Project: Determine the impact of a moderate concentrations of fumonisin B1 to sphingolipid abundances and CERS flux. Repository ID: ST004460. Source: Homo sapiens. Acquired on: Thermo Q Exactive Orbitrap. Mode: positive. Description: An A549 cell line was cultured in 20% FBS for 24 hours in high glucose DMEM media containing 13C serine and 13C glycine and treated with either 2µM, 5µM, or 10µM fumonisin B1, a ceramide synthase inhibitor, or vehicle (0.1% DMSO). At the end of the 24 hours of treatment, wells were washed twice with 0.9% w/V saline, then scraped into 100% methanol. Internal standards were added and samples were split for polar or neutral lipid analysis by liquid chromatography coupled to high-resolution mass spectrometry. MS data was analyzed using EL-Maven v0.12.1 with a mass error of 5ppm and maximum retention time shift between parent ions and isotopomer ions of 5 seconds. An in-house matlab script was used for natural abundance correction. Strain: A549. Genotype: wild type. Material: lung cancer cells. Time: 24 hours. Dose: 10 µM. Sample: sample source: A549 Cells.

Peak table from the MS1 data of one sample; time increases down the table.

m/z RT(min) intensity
504.079 1.77 1.5e5
500.992 1.78 5.9e5
241.105 1.78 1.5e5
352.960 1.79 1.8e5
295.115 1.80 1.0e6
225.110 1.80 1.9e5
382.950 1.81 3.2e5
325.105 1.81 2.7e5
269.099 1.81 2.0e5
449.000 1.83 1.7e5
311.089 1.84 1.1e6
242.962 1.84 1.4e5
244.011 1.84 1.4e5
309.131 1.85 3.9e5
264.014 1.85 3.7e5
265.105 1.85 3.7e5
290.160 1.85 3.6e5
283.115 1.87 5.5e5
267.121 1.87 5.4e5
341.157 1.87 3.5e5
369.131 1.87 3.4e5
355.173 1.87 2.7e5
255.120 1.87 2.6e5
225.073 1.87 2.1e5
277.105 1.88 4.4e5
313.105 1.88 4.4e5
353.157 1.88 4.4e5
299.089 1.88 4.2e5
292.960 1.88 2.2e5
283.151 1.88 1.7e5
299.146 1.88 1.3e5
226.988 1.89 3.4e5
337.126 1.89 1.7e5
371.147 1.92 1.8e5
637.148 1.92 1.4e5
279.120 1.95 9.6e5
295.094 1.95 7.4e5
253.105 1.95 5.7e5
297.131 1.95 5.5e5
269.135 1.95 5.2e5
239.089 1.95 4.7e5
357.131 1.95 3.8e5
293.079 1.95 3.7e5
291.120 1.95 3.2e5
353.136 1.95 3.1e5
307.094 1.95 3.1e5
271.115 1.95 3.0e5
283.094 1.95 2.8e5
293.136 1.95 2.8e5
285.131 1.95 2.7e5
313.162 1.95 2.6e5
321.131 1.95 2.4e5
281.100 1.95 2.4e5
281.079 1.95 2.3e5
329.157 1.95 2.2e5
355.115 1.95 2.1e5
341.100 1.95 2.1e5
309.110 1.95 2.0e5
249.110 1.95 1.9e5
345.131 1.95 1.9e5
327.121 1.95 1.8e5
337.105 1.95 1.8e5
262.982 1.95 1.8e5
351.142 1.95 1.7e5
253.141 1.95 1.7e5
287.089 1.95 1.7e5
301.105 1.95 1.7e5
285.110 1.95 1.7e5
344.985 1.95 1.6e5
255.063 1.95 1.6e5
307.115 1.95 1.6e5
269.078 1.95 1.5e5
251.089 1.95 1.5e5
353.100 1.95 1.4e5
297.074 1.95 1.4e5
293.100 1.95 1.3e5
327.141 1.95 1.3e5
397.147 1.95 1.3e5
367.116 1.95 1.3e5
281.136 1.96 2.9e5
365.157 1.96 1.6e5
272.149 1.96 1.6e5
639.155 1.99 1.7e5
274.165 2.02 4.1e5
251.125 2.05 2.7e5
237.110 2.05 1.9e5
615.167 2.05 1.8e5
297.110 2.06 1.5e5
327.178 2.11 2.1e5
242.917 2.17 3.4e5
617.173 2.17 2.0e5
397.163 2.17 1.5e5
337.162 2.18 4.1e5
325.162 2.18 3.6e5
341.136 2.18 2.2e5
220.935 2.18 2.0e5
339.178 2.18 1.6e5
335.147 2.18 1.6e5
273.167 2.18 1.5e5
265.141 2.18 1.3e5
